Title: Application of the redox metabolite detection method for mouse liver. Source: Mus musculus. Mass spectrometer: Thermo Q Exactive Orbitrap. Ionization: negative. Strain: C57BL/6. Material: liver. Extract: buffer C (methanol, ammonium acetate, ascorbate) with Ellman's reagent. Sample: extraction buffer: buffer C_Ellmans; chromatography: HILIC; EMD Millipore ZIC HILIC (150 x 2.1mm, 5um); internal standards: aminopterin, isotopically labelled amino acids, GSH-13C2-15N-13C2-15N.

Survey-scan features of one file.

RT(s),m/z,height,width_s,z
534,192.023,3.7e5,15,-
534,161.009,1.8e5,15,-
534,278.999,1.2e5,11,-
534,321.014,1.1e5,7,-
534,227.071,8.0e4,6,-
534,323.025,7.4e4,4,-
534,362.051,6.4e4,4,-
534,603.083,6.1e4,4,-
534,273.000,5.6e4,3,-
534,288.918,5.3e4,4,-
534,403.094,4.6e4,4,-
534,379.037,4.1e4,4,-
536,112.988,3.7e5,22,-
536,368.056,3.6e5,19,-
536,73.029,3.2e5,52,-
536,80.965,1.3e5,183,-
536,357.027,1.0e5,9,-
536,366.040,7.6e4,6,-
536,349.042,6.2e4,10,-
536,267.233,5.7e4,4,-
537,190.036,4.8e5,19,-
537,83.014,3.5e5,21,-
537,228.081,2.0e5,7,-
537,133.087,2.0e5,6,-
537,501.216,1.7e5,13,-
537,304.071,1.6e5,7,-
537,618.070,1.4e5,6,-
537,242.080,1.3e5,7,-
537,392.053,1.2e5,4,-
537,506.096,1.1e5,9,-
537,231.099,9.9e4,4,-
537,234.992,9.2e4,4,-
537,354.065,8.1e4,4,-
539,79.957,2.5e5,6,-
539,256.096,2.3e5,12,-
539,353.096,2.3e5,13,-
539,487.201,2.3e5,7,-
539,168.082,2.1e5,44,-
539,197.022,1.9e5,9,-
539,125.024,1.7e5,28,-
539,201.021,1.7e5,9,-
539,86.001,1.4e5,9,-
539,441.181,1.4e5,17,-
539,404.114,1.3e5,6,1
539,514.019,9.9e4,4,-
539,469.019,9.1e4,3,-
539,575.148,8.6e4,4,-
539,520.036,8.4e4,7,-
539,515.232,8.4e4,13,-
539,437.020,8.3e4,12,-
539,463.001,7.8e4,4,-
539,389.015,7.0e4,4,-
539,312.172,6.9e4,4,-
540,125.018,4.6e5,22,-
540,121.030,4.3e5,312,-
540,95.014,3.7e5,34,-
540,350.049,3.0e5,4,-
540,526.119,1.6e5,7,-
540,608.161,1.2e5,6,1
540,469.212,1.2e5,4,-
540,521.080,1.1e5,15,-
540,375.004,1.1e5,4,-
542,432.128,4.7e5,13,1
542,211.001,3.3e5,15,-
542,678.139,2.8e5,15,-
542,117.008,2.3e5,15,-
542,424.033,1.3e5,4,-
542,316.035,1.3e5,4,-
542,393.013,1.1e5,4,-
542,538.083,1.1e5,7,-
542,442.185,1.1e5,4,-
542,603.159,9.3e4,7,-
542,234.991,8.6e4,4,-
542,368.038,8.4e4,18,-
542,631.143,7.8e4,4,-
543,381.111,3.9e5,13,-
543,253.002,2.6e5,16,-
543,233.155,2.5e5,4,-
544,679.142,4.5e4,18,1
544,335.043,3.6e4,6,-
544,353.062,4.8e5,18,-
544,124.003,4.7e5,6,-
544,426.937,4.7e5,3,1
544,197.007,4.3e5,26,-
544,527.043,3.9e5,4,-
544,260.992,3.5e5,4,-
544,361.048,3.3e5,24,-
544,519.980,3.2e5,4,1
544,393.049,3.1e5,11,-
544,541.023,2.3e5,4,-
544,596.086,2.2e5,14,-
544,544.070,2.1e5,15,-
544,350.976,1.8e5,4,-
544,276.987,1.8e5,4,-
544,286.060,1.6e5,4,-
544,557.143,1.5e5,7,-
544,229.986,1.5e5,4,-
544,339.057,1.3e5,6,-
544,72.993,1.2e5,29,-
544,319.099,1.2e5,4,-
